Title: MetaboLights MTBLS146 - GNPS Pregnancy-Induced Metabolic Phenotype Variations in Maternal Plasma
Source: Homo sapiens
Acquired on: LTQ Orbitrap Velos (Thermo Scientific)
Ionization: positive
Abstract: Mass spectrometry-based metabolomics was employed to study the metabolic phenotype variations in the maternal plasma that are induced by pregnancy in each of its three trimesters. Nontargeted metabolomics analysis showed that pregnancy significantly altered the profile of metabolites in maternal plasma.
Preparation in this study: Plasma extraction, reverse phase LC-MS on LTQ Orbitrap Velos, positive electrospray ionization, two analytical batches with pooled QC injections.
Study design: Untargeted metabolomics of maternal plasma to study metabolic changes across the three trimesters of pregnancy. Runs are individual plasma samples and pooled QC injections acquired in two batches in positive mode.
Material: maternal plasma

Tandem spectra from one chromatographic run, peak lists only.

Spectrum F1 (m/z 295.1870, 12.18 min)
vs (50-100%): 232.8921
s (15-50%): 183.0485	277.3118
m (4-15%): 233.8679	238.3021	251.0800	252.2010	263.2687	264.1657	265.1308	267.2361	280.2299
w (0-4%): 218.9945	250.2429	253.2502	262.2292	266.2208	279.2461

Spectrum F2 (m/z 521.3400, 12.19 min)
vs (50-100%): 502.6559	503.4999
w (0-4%): 185.1926

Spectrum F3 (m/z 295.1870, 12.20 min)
vs (50-100%): 232.8721
s (15-50%): 183.0717	263.2664	277.2423
m (4-15%): 233.9139	237.2797	238.2331	250.2455	251.1138	252.2526	264.1457	265.1020	267.2331
w (0-4%): 135.0979	218.9801	254.2671	259.2074	266.2404	279.3286	280.2646

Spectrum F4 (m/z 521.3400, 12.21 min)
vs (50-100%): 502.6616
s (15-50%): 503.5484
w (0-4%): 185.1359

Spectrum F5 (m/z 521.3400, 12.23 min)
vs (50-100%): 502.6562	503.4994
w (0-4%): 185.1344

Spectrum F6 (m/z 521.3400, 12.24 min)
vs (50-100%): 502.6682
s (15-50%): 503.4673
w (0-4%): 185.1947

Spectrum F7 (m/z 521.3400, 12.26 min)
vs (50-100%): 502.6772	503.5070
w (0-4%): 185.1541

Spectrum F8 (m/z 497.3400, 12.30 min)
vs (50-100%): 478.6790	479.5833
m (4-15%): 185.1894

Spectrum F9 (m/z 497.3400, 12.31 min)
vs (50-100%): 478.6657
s (15-50%): 479.4037
w (0-4%): 185.1139

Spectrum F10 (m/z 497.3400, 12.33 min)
vs (50-100%): 184.0972	479.3494
m (4-15%): 185.0641	479.9681

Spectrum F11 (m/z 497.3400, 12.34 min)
vs (50-100%): 184.1418	479.4274
m (4-15%): 185.1373

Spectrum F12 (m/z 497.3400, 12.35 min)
vs (50-100%): 184.0889	479.3959
m (4-15%): 185.0609
w (0-4%): 480.0383

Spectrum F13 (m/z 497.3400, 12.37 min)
vs (50-100%): 184.0750	479.3793
m (4-15%): 185.0459
w (0-4%): 258.2099	480.0635

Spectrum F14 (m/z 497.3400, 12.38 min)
vs (50-100%): 478.6589
s (15-50%): 479.3973
w (0-4%): 185.1191

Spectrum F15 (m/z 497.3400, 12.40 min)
vs (50-100%): 478.5852
s (15-50%): 184.1221	479.3337
w (0-4%): 185.0768

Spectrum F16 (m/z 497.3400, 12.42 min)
vs (50-100%): 184.0952	479.3710
m (4-15%): 185.0629

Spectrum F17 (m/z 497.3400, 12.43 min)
vs (50-100%): 478.4682
s (15-50%): 184.0815	479.3795
w (0-4%): 185.0764

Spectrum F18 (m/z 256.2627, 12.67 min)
vs (50-100%): 88.1081	102.1127
s (15-50%): 116.0884	130.1498	144.1755	158.1420	186.1887
m (4-15%): 83.0680	95.1178	97.1225	172.1870	200.1392	213.1847	214.2060	225.1726	226.2295	241.2611
w (0-4%): 81.0909	86.0711	107.0642	121.0901	125.1384	135.1225	139.1056	149.1122	163.0702	211.1429	212.1559	227.0783	228.2020

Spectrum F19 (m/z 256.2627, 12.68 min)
vs (50-100%): 102.1391
s (15-50%): 116.1524	144.1796	158.1922	186.2031
m (4-15%): 97.1234	100.1154	135.1687	149.1771	200.2021	214.2614	226.1805	241.2577
w (0-4%): 211.2350	212.2305	219.2351	225.1019	227.2150	239.2135

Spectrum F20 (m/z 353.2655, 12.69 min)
vs (50-100%): 293.0005	308.3198	309.2720	310.2163	321.3740	323.0835	325.0048	335.4101
s (15-50%): 240.2232	280.3526	281.2617	295.1541	296.3539	297.2687	306.2888	307.3371	311.0792	312.2413	322.3609	334.7569	336.2208	338.3316	341.2962
m (4-15%): 147.1340	199.1672	203.0334	209.2274	217.1953	241.2967	244.2237	253.2309	275.2017	293.9454	317.3901	325.9167	343.9167

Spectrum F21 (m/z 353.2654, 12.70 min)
vs (50-100%): 293.1036	308.2614	309.2770	323.1610	335.3453
s (15-50%): 240.2809	267.2871	297.3416	307.3277	310.2458	311.2936	320.3347	321.3278	322.3636	324.1811	325.1960	336.4094
m (4-15%): 151.0443	164.1593	174.9443	178.2136	213.0928	217.1558	239.2887	243.1739	246.0993	254.2879	255.1547	255.9629	281.2372	282.2796	294.1585	295.3705	296.2452	326.1106	341.0314

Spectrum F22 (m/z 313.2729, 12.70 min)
vs (50-100%): 95.1323	123.1589	239.2906	281.2919
s (15-50%): 111.1318	125.1540	137.1523	221.2507
m (4-15%): 103.1319	139.1499	159.1419	163.2055	173.1993	215.2447	263.3305	268.2677	269.2320	270.2325	295.3655
w (0-4%): 93.0971	131.1317	145.1758	153.1902	171.1984	237.2959	267.1566	271.3032	299.3596

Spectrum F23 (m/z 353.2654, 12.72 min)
vs (50-100%): 293.0854	309.2294	335.3884
s (15-50%): 279.3185	281.1270	294.1362	295.3269	296.1765	297.3266	307.2899	308.2867	320.3348	321.3573	323.1732	325.0912
m (4-15%): 137.1573	173.2145	185.1134	202.2160	224.1506	225.1452	232.0207	241.1995	247.0075	251.2366	266.2431	267.2036	297.9337	311.3821	313.2927	324.0709	326.2839	327.1867	331.0786	334.3164	341.2933

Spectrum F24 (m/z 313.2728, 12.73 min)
vs (50-100%): 123.1565	137.1832
s (15-50%): 165.1957	187.1629	263.2951	269.3200
m (4-15%): 135.1457	139.1819	167.2013	173.1746	179.2092	201.2041	245.2297	267.2745	268.2709	270.1989	271.2267	282.3390	283.3517	285.1270
w (0-4%): 185.1438	195.2353	254.3192

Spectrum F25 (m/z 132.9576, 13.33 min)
vs (50-100%): 88.9561	101.0227
m (4-15%): 87.0457	90.0652
w (0-4%): 115.1144	119.0815

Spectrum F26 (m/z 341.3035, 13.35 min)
vs (50-100%): 285.3403
s (15-50%): 109.1138	123.1120	267.3203
m (4-15%): 111.1226	137.1232	151.1345	165.1625	201.1535	215.1988	309.2755	323.3316
w (0-4%): 103.0768	121.1241	139.0873	159.1239	173.1603	179.1415	187.1038	193.1692	265.2814	277.2903	295.2549

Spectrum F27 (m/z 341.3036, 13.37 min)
vs (50-100%): 285.3538
s (15-50%): 109.1330	111.1321	123.1287	267.2969
m (4-15%): 137.1305	151.1464	165.1544	201.1418	249.2473	309.3138
w (0-4%): 103.1115	117.1250	135.1240	139.1037	149.1147	153.0927	163.1479	173.0975	179.2150	187.2054	193.1838	215.2414	229.2916	277.2200	295.2721	323.3562

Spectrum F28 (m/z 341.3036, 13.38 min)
vs (50-100%): 285.3294
s (15-50%): 109.1358	111.1153	123.1097	267.2912
m (4-15%): 137.1455	151.1317	165.1616	187.1139	201.2334	215.2247	249.2721	309.3340	323.2911
w (0-4%): 103.0647	117.0809	135.0919	159.1298	173.1267	193.1938	229.1961	277.3325	295.2393

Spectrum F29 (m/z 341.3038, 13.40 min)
vs (50-100%): 109.1190	123.1288	137.1569
s (15-50%): 125.1316	151.1317	187.0558	201.2388	249.3072	309.3216
m (4-15%): 103.1209	117.1282	121.0951	135.1146	139.1040	149.1794	153.1686	167.1592	173.1019	179.1758	193.1255	195.2007	207.1986	229.2054	265.3184	291.3263	295.3130	323.3234
w (0-4%): 127.1592	163.2002	181.2086	185.1472	191.1725	209.2675	223.2731	298.1846	313.2959

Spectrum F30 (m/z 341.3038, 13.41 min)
vs (50-100%): 109.1394	111.1487	137.1743
s (15-50%): 151.1581	153.1574	165.1729	215.1695	309.3381	323.3445
m (4-15%): 131.1702	135.1308	145.1801	149.1396	159.1643	167.1700	173.1581	179.1934	187.2276	191.1578	193.1628	207.2395	229.2892	277.3055	285.9704	295.2956	296.3656	298.3466
w (0-4%): 195.1440	209.2659	227.1654	254.1795	299.1912

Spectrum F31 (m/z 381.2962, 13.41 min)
vs (50-100%): 321.3503	336.3904	349.2742	363.3461
s (15-50%): 269.1773	293.3128	325.1964	335.3100	345.2556	364.1735	381.3011
m (4-15%): 149.0171	151.1969	185.2194	187.1875	209.1857	210.0440	228.2206	229.1733	235.2273	255.2567	265.3332	280.3160	295.2883	309.1327	310.3781	322.2327	323.3936	340.3283	350.1366	351.2533	352.3557	353.4060
w (0-4%): 189.2440	213.1700	291.2304

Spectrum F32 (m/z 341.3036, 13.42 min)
vs (50-100%): 109.1388	123.1550	137.1719
s (15-50%): 125.1635	165.1971	187.1599	201.1604	249.3101	309.3332
m (4-15%): 103.1272	121.1370	135.1379	139.1662	153.1882	167.1501	177.1623	179.2277	191.2461	229.2599	243.2580	277.3000	281.3216	295.3097	297.3413	298.1305	323.3333
w (0-4%): 163.1963	185.2383	209.2297	227.1674	283.3416	291.3236	324.1896	336.3046

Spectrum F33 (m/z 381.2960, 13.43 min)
vs (50-100%): 321.3071	335.3374	336.3528	349.2855	363.4394
s (15-50%): 167.1188	210.1543	269.1856	291.2983	322.2924	323.3631	325.3003	337.2835	338.3525
m (4-15%): 213.2569	237.2105	239.2909	251.1195	255.3160	271.2118	279.3005	280.1545	282.2810	285.3298	293.1919	301.7408	305.3035	308.2127	319.1615	345.3663	346.0461	350.2286	351.1400	352.9559	367.7795	375.1509

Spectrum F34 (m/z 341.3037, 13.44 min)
vs (50-100%): 123.1604
s (15-50%): 125.1218	151.1965	165.1508	187.1552	201.1770	215.1888	249.3049	309.3821	323.2544
m (4-15%): 117.1502	121.1477	131.1763	139.1269	149.1766	153.1368	163.1499	173.1476	177.1449	179.1638	181.1371	191.1688	193.1733	195.1945	205.1533	229.2483	243.2624	265.3055	283.2944	291.3588	295.2994	297.3092
w (0-4%): 223.2361	227.2411	298.3612	336.3453

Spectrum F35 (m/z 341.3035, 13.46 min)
vs (50-100%): 111.1387	123.1207	267.2933
s (15-50%): 125.1219	187.1022	201.2287	215.2544	277.2746	309.3422	323.2888
m (4-15%): 107.1253	117.1540	121.1460	131.0825	135.1080	139.1368	153.1728	159.2040	163.2087	165.1525	167.1667	173.1245	177.2051	179.1646	191.2462	193.1358	229.1786	265.2636	291.3648	295.2551	296.2034
w (0-4%): 181.2039	195.1765	227.1870	254.1330	284.3284

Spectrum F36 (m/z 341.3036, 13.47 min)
vs (50-100%): 151.1694	187.2135	201.1954	215.2624
s (15-50%): 117.1138	121.1548	149.1974	159.1544	165.2026	167.1931	173.2220	179.2187	191.1923	229.1471	286.0614	295.2697	296.2899	313.3358
m (4-15%): 131.1245	141.1712	177.1994	195.1912	227.2595	257.1872	283.2247	298.2638	324.2415

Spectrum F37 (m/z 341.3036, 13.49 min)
vs (50-100%): 123.1321	137.1478	267.3199
s (15-50%): 125.1328	151.1715	187.1852	201.1570	277.3057	309.3642
m (4-15%): 113.1554	117.1181	139.1488	149.1800	153.1967	173.0823	181.1651	193.1752	207.2553	215.2082	227.1861	229.2409	243.2332	247.2447	265.3084	291.3459	295.2191	297.3234	298.2486
w (0-4%): 185.1696	257.2905	283.2299	286.2825	296.2856	310.1694	311.2460	322.3701

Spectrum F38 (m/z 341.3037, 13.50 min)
vs (50-100%): 285.3193
s (15-50%): 109.1293	123.1372	137.1565	267.3130	309.3315
m (4-15%): 151.1874	165.1636	187.1621	201.1815	215.2007	277.2622	323.3928
w (0-4%): 97.1316	103.0874	121.1440	135.0866	139.1347	159.1872	173.1297	179.1713	193.1863	229.2151	265.2702	285.9882	291.3341	295.3504

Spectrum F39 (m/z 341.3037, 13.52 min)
vs (50-100%): 285.3528
m (4-15%): 125.1319	137.1574	151.1993	165.1967	187.1341	215.2320	277.2505	309.3687	323.3471
w (0-4%): 135.1509	139.1272	173.1808	179.1877	193.1858	201.2194	295.3249	298.2994

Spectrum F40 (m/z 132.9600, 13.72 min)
vs (50-100%): 88.9960	101.0119
m (4-15%): 87.1012	88.0563	105.0552
w (0-4%): 90.0349	115.0853	119.0986
